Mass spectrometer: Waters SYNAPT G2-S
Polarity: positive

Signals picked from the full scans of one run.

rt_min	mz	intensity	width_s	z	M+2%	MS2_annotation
8.32	761.215	4.1e3	77	-	-
8.32	148.097	3.6e3	15	1	-
8.32	188.176	1.9e3	24	-	-
8.40	123.056	1.5e4	17	-	-
8.40	130.087	1.1e4	17	-	-
8.40	344.030	3.7e3	17	-	-
8.40	469.044	2.1e3	12	-	-
8.46	248.149	2.0e6	16	1	1
8.46	189.076	6.6e4	21	1	-
8.46	203.052	1.6e4	21	-	-
8.46	103.039	1.2e4	16	-	-
8.46	157.061	1.2e4	16	-	-
8.46	684.199	1.1e4	40	-	-
8.46	111.056	8.3e3	16	-	-
8.53	198.087	2.8e4	12	-	-
8.53	110.071	1.5e4	12	-	-
8.53	156.077	6.6e3	12	-	-
8.53	686.198	5.0e3	80	1	-
8.59	116.071	7.6e3	12	-	-
8.59	162.113	5.6e3	20	1	-
8.59	219.026	4.9e3	16	-	-
8.59	173.092	2.7e3	16	-	-
8.59	218.138	2.0e3	20	-	-
8.67	204.134	8.0e5	20	1	1
8.67	158.129	4.3e4	20	1	-	C7H16N3O+
8.67	134.081	1.6e4	20	1	-
8.79	176.128	4.2e4	20	1	2
8.79	117.055	3.3e3	25	-	-
8.79	706.129	3.0e3	40	-	-
8.79	156.042	2.7e3	28	-	-
8.87	176.875	2.3e5	28	1	20
8.87	268.051	1.7e5	17	1	11
8.87	186.106	1.6e5	17	1	4	C8H16N3S+
8.87	230.096	9.8e4	17	1	5	C9H16N3O2S+
8.87	164.988	2.9e4	17	-	-
8.87	127.033	2.7e4	17	1	-
8.87	306.007	2.5e4	17	-	-
8.87	184.090	1.5e4	20	1	5
8.87	180.983	1.4e4	17	-	-
8.87	314.787	1.0e4	25	-	-
8.87	224.061	8.7e3	17	-	-
8.87	457.167	8.6e3	17	1	-
8.87	284.889	8.3e3	13	-	-
8.87	301.175	8.1e3	17	-	-
8.87	246.934	7.4e3	17	-	-
8.87	283.062	5.6e3	17	-	-
8.87	208.978	5.4e3	17	-	-
8.87	495.123	5.2e3	17	1	-
8.87	308.005	4.8e3	13	-	-
8.87	245.106	4.3e3	20	1	-
8.87	340.855	4.2e3	13	-	-
8.87	209.039	3.8e3	13	-	-
8.87	180.872	3.6e3	28	-	-
8.87	690.567	3.0e3	25	1	69
8.87	412.763	2.8e3	25	-	-
8.87	256.895	2.8e3	13	-	-
8.87	228.080	2.6e3	20	-	-
8.87	652.611	2.6e3	28	1	67
8.87	136.941	2.5e3	20	-	-
8.87	468.729	2.1e3	25	-	-
8.93	245.161	2.5e4	21	1	-
8.93	452.698	1.2e4	25	1	51
8.93	297.144	1.0e4	24	-	-
8.93	370.752	7.9e3	28	-	-
8.93	508.663	5.2e3	25	-	-
8.93	590.609	5.2e3	25	1	92
8.93	372.751	4.0e3	32	-	-
8.93	316.785	3.4e3	25	-	-
8.93	550.674	2.5e3	25	-	-
8.93	554.653	2.1e3	25	-	-
8.93	752.565	2.1e3	25	1	78
8.93	436.724	1.9e3	35	-	-
9.01	779.148	7.4e3	35	1	71
9.01	705.129	3.8e3	45	-	-
9.01	510.661	2.9e3	32	-	-
9.01	552.652	2.4e3	25	-	-
9.07	160.097	3.8e4	24	1	-	C7H14NO3+
9.07	160.902	3.7e3	45	-	-
9.07	100.076	3.3e3	24	-	-
9.07	707.126	2.5e3	35	-	-
9.15	346.221	6.6e3	15	-	-
9.15	233.078	2.2e3	44	-	-
9.15	194.117	2.1e3	37	-	-
9.20	143.082	8.7e4	17	1	-
9.20	275.160	4.5e4	17	1	-
9.20	241.154	3.0e4	42	1	2
9.20	417.244	1.0e4	17	1	-
9.20	270.063	2.4e3	17	-	-
9.20	101.071	2.1e3	20	-	-
9.20	157.049	2.0e3	17	-	-
9.26	155.082	6.3e3	15	-	-
9.26	192.123	5.6e3	20	-	-
9.34	186.112	2.5e4	17	1	-	C9H16NO3+
9.34	126.092	4.4e3	17	-	-
9.34	169.134	3.0e3	32	-	-
9.34	178.108	2.2e3	17	-	-
9.34	204.122	2.1e3	28	-	-
9.40	190.119	4.6e4	17	-	-
9.40	129.066	2.7e4	25	-	-
9.40	132.102	7.5e3	17	-	-
9.40	195.977	6.2e3	17	-	-
9.40	144.113	4.7e3	17	-	-
9.40	213.123	4.2e3	21	-	-
9.40	189.123	3.9e3	17	-	-
9.40	134.082	3.5e3	21	-	-
9.40	240.232	3.5e3	20	1	-
9.40	215.139	2.8e3	28	-	-
9.40	194.154	2.5e3	25	-	-
9.40	189.160	2.4e3	32	-	-
9.40	255.091	2.1e3	17	-	-
9.48	469.095	2.8e4	13	1	-
9.48	154.134	2.7e4	12	-	-
9.48	124.087	1.3e4	17	-	-
9.54	137.046	4.8e3	20	-	-
9.62	162.113	3.4e6	23	1	1	C7H16NO3+
9.62	103.040	2.1e5	23	1	1
9.62	102.092	5.3e4	23	1	-
9.62	162.411	3.5e3	20	-	-
9.62	323.217	3.1e3	12	-	-
9.62	162.461	2.0e3	23	-	-
9.68	207.989	3.6e3	15	-	-
9.68	162.475	2.9e3	20	-	-
9.68	162.448	2.3e3	28	-	-
9.68	162.374	2.3e3	16	-	-
9.68	162.428	2.2e3	23	-	-
9.68	192.015	1.9e3	15	-	-
9.68	162.314	1.9e3	16	-	-
9.73	132.077	2.7e5	20	1	-
9.73	114.067	5.1e3	20	-	-
9.73	162.456	2.0e3	20	-	-
9.81	170.033	6.4e3	25	-	-
9.87	190.144	4.8e4	16	1	-
9.87	318.190	1.2e4	16	1	-
9.87	302.159	6.6e3	12	-	-
9.87	144.102	3.7e3	20	-	-
9.95	118.087	1.4e4	28	-	-
9.95	100.076	4.3e3	20	-	-
9.95	192.123	3.8e3	25	-	-
9.95	204.134	2.6e3	33	-	-
9.95	248.149	2.5e3	41	-	-
10.01	190.119	1.7e4	17	-	-
10.01	144.113	3.8e3	17	-	-
10.01	262.127	1.9e3	17	-	-
10.09	304.175	1.9e5	12	1	-
10.09	385.127	6.0e4	15	1	-	C14H21N6O5S+
10.09	130.050	5.6e4	15	1	-
10.09	146.093	2.4e4	15	-	-
10.09	136.062	1.7e4	15	-	-
10.09	250.074	1.3e4	12	-	-
10.09	745.416	1.2e4	12	-	-
10.09	222.988	7.4e3	15	-	-
10.09	124.087	7.4e3	33	1	-
10.09	134.027	6.8e3	12	-	-
10.09	170.092	5.9e3	37	1	7
10.09	129.066	5.8e3	20	-	-
10.09	185.032	5.5e3	15	-	-
10.09	147.077	4.4e3	15	-	-
10.09	316.175	4.1e3	25	1	-
10.09	207.014	3.3e3	15	-	-
10.09	102.055	1.9e3	17	-	-
10.15	229.154	3.5e5	17	1	-
10.15	236.149	4.1e3	20	-	-
10.15	142.087	3.6e3	17	-	-
10.15	205.118	2.3e3	20	-	-
10.15	422.104	2.2e3	12	-	-
10.15	175.108	2.2e3	17	-	-
10.15	274.187	2.1e3	15	-	-
10.21	176.103	2.3e5	15	1	1
10.21	110.072	6.4e4	25	1	-
10.21	359.203	5.9e4	15	1	-
10.21	156.077	4.2e4	25	1	6
10.21	130.098	3.3e4	15	1	-
10.21	231.169	2.2e4	15	1	-
10.21	216.123	9.9e3	15	-	-
10.21	134.082	6.5e3	15	-	-
10.21	213.123	4.7e3	32	1	-
10.21	117.055	2.6e3	15	-	-
10.21	194.032	1.9e3	15	-	-
10.29	146.118	1.2e5	17	1	-
10.29	334.185	5.0e4	13	1	-
10.29	302.159	4.0e3	13	-	-
10.29	216.015	2.1e3	17	-	-
10.29	224.128	1.9e3	20	-	-
10.34	217.129	3.8e4	20	-	-
10.34	332.169	2.2e4	12	1	-
10.34	833.236	1.2e4	264	-	-
10.34	288.228	9.1e3	17	-	-
10.34	123.056	4.3e3	57	-	-
10.34	160.108	3.1e3	17	-	-
10.34	171.113	2.5e3	17	-	-
10.42	290.159	2.0e5	13	1	-
10.42	176.128	1.9e4	17	1	-
10.42	213.075	6.7e3	13	-	-
10.42	288.143	5.5e3	17	-	-
10.42	306.154	4.5e3	17	-	-
10.42	231.086	3.0e3	13	-	-
10.48	160.133	8.4e5	20	1	1	C8H18NO2+
10.48	101.060	7.6e4	20	1	-
10.56	217.154	8.9e3	20	-	-
10.56	144.928	5.6e3	33	-	-
10.56	233.149	3.5e3	17	1	-
10.56	200.040	1.9e3	37	-	-
10.62	276.143	1.0e5	17	1	-
10.62	128.954	3.0e4	24	-	-
10.62	262.128	1.5e4	20	-	-
10.62	274.909	6.8e3	20	-	-
10.62	252.144	6.5e3	20	-	-
10.62	340.881	5.6e3	20	-	-
10.62	217.104	5.0e3	45	1	-
10.62	380.873	3.8e3	20	-	-
10.62	234.917	3.6e3	20	-	-
10.62	446.843	3.5e3	20	-	-
10.62	316.920	2.6e3	24	-	-
10.62	486.836	2.4e3	17	-	-
10.62	273.166	2.0e3	49	-	-
10.62	552.807	1.9e3	12	-	-
10.68	258.109	1.1e5	15	1	-	C8H21NO6P+
10.68	280.091	7.6e4	15	1	-
10.68	104.107	6.2e4	15	1	-
10.68	221.018	2.6e4	15	1	-
10.68	334.185	1.9e4	12	-	-
10.68	184.073	5.1e3	15	-	-
10.68	203.139	2.7e3	15	-	-
10.68	159.077	2.7e3	40	-	-
10.68	198.974	2.6e3	15	-	-
10.76	365.104	2.4e5	17	1	2
10.76	267.044	1.6e4	17	1	-
10.76	145.050	8.4e3	20	-	-
10.76	381.078	6.7e3	17	-	-
10.76	325.112	6.1e3	17	-	-
10.76	289.027	5.2e3	17	-	-
10.76	163.060	4.5e3	17	-	-
10.76	290.181	3.0e3	28	-	-
10.76	147.002	3.0e3	17	-	-
10.76	207.024	2.6e3	12	-	-
10.76	245.062	2.5e3	17	-	-
10.76	485.127	2.3e3	17	-	-
10.76	127.039	2.3e3	17	-	-
10.82	306.154	5.7e4	12	1	-
10.82	189.123	9.3e3	12	-	-
10.82	129.103	5.1e3	17	-	-
10.82	276.191	4.5e3	12	-	-
10.82	320.170	2.6e3	20	-	-
10.90	357.212	2.4e4	25	1	4
10.90	369.212	1.9e4	21	1	4
10.90	164.921	1.3e4	17	-	-
10.90	170.093	4.0e3	117	-	-
10.90	180.894	2.1e3	13	-	-
10.90	186.106	1.9e3	20	1	-
10.96	349.099	1.8e4	17	-	-
10.96	305.109	1.7e4	17	-	-
10.96	241.129	6.8e3	17	-	-
10.96	351.095	2.5e3	15	-	-
11.04	304.161	5.1e3	15	-	-
11.04	344.146	4.7e3	20	-	-
11.04	260.171	4.0e3	25	-	-
11.09	261.144	1.7e5	12	1	-	C11H21N2O5+
11.09	348.069	9.4e4	12	1	-
11.09	370.050	1.3e4	12	-	-
11.09	310.175	6.9e3	37	1	-
11.15	136.062	3.0e4	12	1	-
11.15	426.046	5.4e3	15	-	-
11.15	450.081	3.9e3	15	-	-
11.15	298.096	2.5e3	15	-	-
11.29	478.105	9.0e3	17	-	-
11.29	401.213	6.2e3	21	1	-
11.37	100.112	3.4e3	13	-	-
11.57	137.046	2.3e3	25	-	-
11.57	715.179	2.1e3	17	-	-
11.63	586.174	4.1e4	15	1	-
11.63	688.187	9.1e3	24	1	10
11.63	542.184	7.8e3	12	-	-
11.63	608.155	6.6e3	20	-	-
11.71	156.102	3.2e3	17	-	-
11.77	762.206	2.3e3	28	-	-
11.90	664.168	1.3e4	17	-	-
11.90	427.093	1.0e4	17	-	-
11.90	836.233	2.7e3	227	-	-
11.90	666.168	1.9e3	12	-	-
11.98	312.164	2.3e3	24	-	-
12.46	613.156	2.5e4	20	1	-
12.46	527.156	9.7e3	15	1	-	C18H32NaO16+
12.46	543.130	9.1e3	15	1	-
12.46	325.112	5.6e3	15	-	-
12.46	145.050	2.0e3	15	-	-
12.52	328.695	2.3e3	32	2	-
12.85	184.073	1.9e5	17	1	1
12.85	262.050	1.7e4	12	1	-
12.85	286.086	9.3e3	15	-	-
12.85	125.000	9.2e3	12	-	-
12.85	222.029	3.6e3	12	-	-
12.85	250.093	3.4e3	24	-	-
12.85	206.055	2.7e3	12	-	-
12.85	399.142	2.0e3	17	-	-
13.79	240.232	3.8e3	300	1	-
14.07	170.978	3.7e3	227	-	-
14.07	177.003	2.8e3	239	-	-
14.07	140.967	2.2e3	223	-	-
14.13	172.108	3.1e3	25	-	-
14.21	138.952	2.6e3	232	-	-
14.27	203.150	3.8e4	28	1	5
14.27	116.071	2.5e3	45	-	-
14.27	158.129	2.4e3	28	-	-
14.41	399.034	1.9e3	178	-	-
14.54	246.181	7.5e4	28	1	1
14.54	100.076	3.1e3	32	-	-
14.60	266.159	2.8e3	37	-	-
14.68	150.113	2.1e3	291	-	-
14.82	156.962	7.8e3	239	-	-
14.82	180.998	3.3e3	219	1	-
14.82	605.307	3.2e3	15	2	-
14.82	162.988	2.4e3	247	-	-
14.82	198.972	2.3e3	230	-	-
14.94	205.034	5.1e3	234	1	-
14.94	417.044	3.3e3	195	1	-
15.07	263.037	1.1e4	170	1	-
15.07	297.021	7.1e3	190	-	-
15.07	401.071	3.2e3	194	-	-
15.07	239.001	2.7e3	165	-	-
15.07	374.998	2.4e3	178	-	-
15.07	161.024	2.1e3	162	-	-
15.15	281.048	2.2e4	219	1	11
15.15	357.248	3.4e3	44	1	-
15.15	359.024	3.0e3	178	-	-
15.29	832.236	6.8e4	33	1	68
15.29	763.213	3.1e3	28	-	-
15.35	837.231	4.1e3	28	1	11
15.35	612.183	2.9e3	28	-	-
15.63	815.651	2.8e3	32	1	-
15.63	416.036	2.5e3	184	-	-
15.63	801.632	2.0e3	20	-	-
15.63	342.017	2.0e3	102	-	-
15.69	356.069	4.4e3	228	-	-
15.69	841.661	3.0e3	25	1	-
15.69	789.632	2.1e3	29	1	-
15.77	820.734	3.7e3	33	1	54
15.77	815.646	3.5e3	29	1	-
15.77	841.666	3.2e3	32	1	-
15.77	794.717	3.0e3	25	1	-
15.77	803.647	2.9e3	29	1	19
15.77	789.627	2.6e3	32	1	-
15.77	835.744	2.3e3	29	1	-
15.82	817.662	5.2e3	29	1	26
15.82	796.733	5.2e3	29	1	17	TG 46:0, C49H94O6 [M+NH4]+
15.82	782.719	4.1e3	32	1	-
15.82	326.965	3.8e3	111	-	-
15.82	829.662	3.7e3	24	1	-
15.82	808.733	3.3e3	24	1	-
15.82	834.748	2.8e3	29	1	56
15.82	357.067	2.5e3	211	-	-
15.82	768.700	2.3e3	29	-	-
15.82	832.676	1.9e3	29	1	-
15.88	822.750	6.3e3	33	1	-
15.88	843.677	6.1e3	29	1	-
15.88	810.746	5.4e3	25	1	16
15.88	848.764	5.0e3	25	1	-	TG 50:2, C53H98O6 [M+NH4]+
15.88	836.764	4.1e3	29	1	87
15.88	343.991	2.0e3	179	-	-
15.96	831.678	5.0e3	29	1	26
15.96	551.501	2.2e3	32	1	-
15.96	815.703	1.9e3	29	1	-
16.02	824.764	7.8e3	29	1	15
16.02	268.977	2.2e3	122	-	-
16.10	845.694	5.8e3	25	1	17
16.10	838.784	3.9e3	29	1	15
16.10	266.998	3.4e3	126	-	-
16.10	207.032	2.9e3	159	1	-
16.10	357.012	2.2e3	193	-	-
16.10	417.033	2.0e3	57	-	-
16.24	551.627	2.0e3	12	-	-
16.30	341.017	5.2e3	183	-	-
16.36	429.087	2.7e3	216	-	-
16.44	721.502	4.1e3	86	-	-
16.44	371.063	2.3e3	252	-	-
16.50	297.045	2.6e3	175	-	-
16.58	550.626	6.7e3	139	1	-
16.64	536.163	6.6e3	260	-	-
16.97	610.181	2.8e4	252	-	-
16.97	537.164	3.8e3	211	-	-
17.05	355.069	1.1e4	236	-	-
17.05	415.035	5.9e3	228	-	-
17.11	538.161	2.7e3	200	1	17
17.19	684.199	6.3e4	243	-	-
17.19	758.218	6.0e4	285	1	62
17.19	612.180	1.3e4	260	-	-
17.25	614.179	2.4e3	236	-	-
17.39	687.198	1.4e4	257	1	-
17.45	310.200	2.2e3	245	1	-
17.59	762.215	8.1e3	268	1	-
17.59	751.227	2.8e3	61	-	-
17.67	685.200	4.0e4	253	-	-
17.67	686.198	3.0e4	253	-	-
17.73	611.182	1.6e4	265	-	-
17.87	613.180	5.2e3	241	-	-
18.00	689.196	2.3e3	248	-	-
18.34	308.185	2.5e3	252	-	-
18.34	763.221	2.0e3	21	-	-
19.82	751.229	3.5e3	137	1	15
20.30	725.225	3.2e3	235	-	-
20.51	751.230	3.4e3	90	-	-
20.51	726.226	2.4e3	167	-	-
20.57	153.090	2.3e3	61	-	-
23.75	706.128	2.6e3	190	-	-
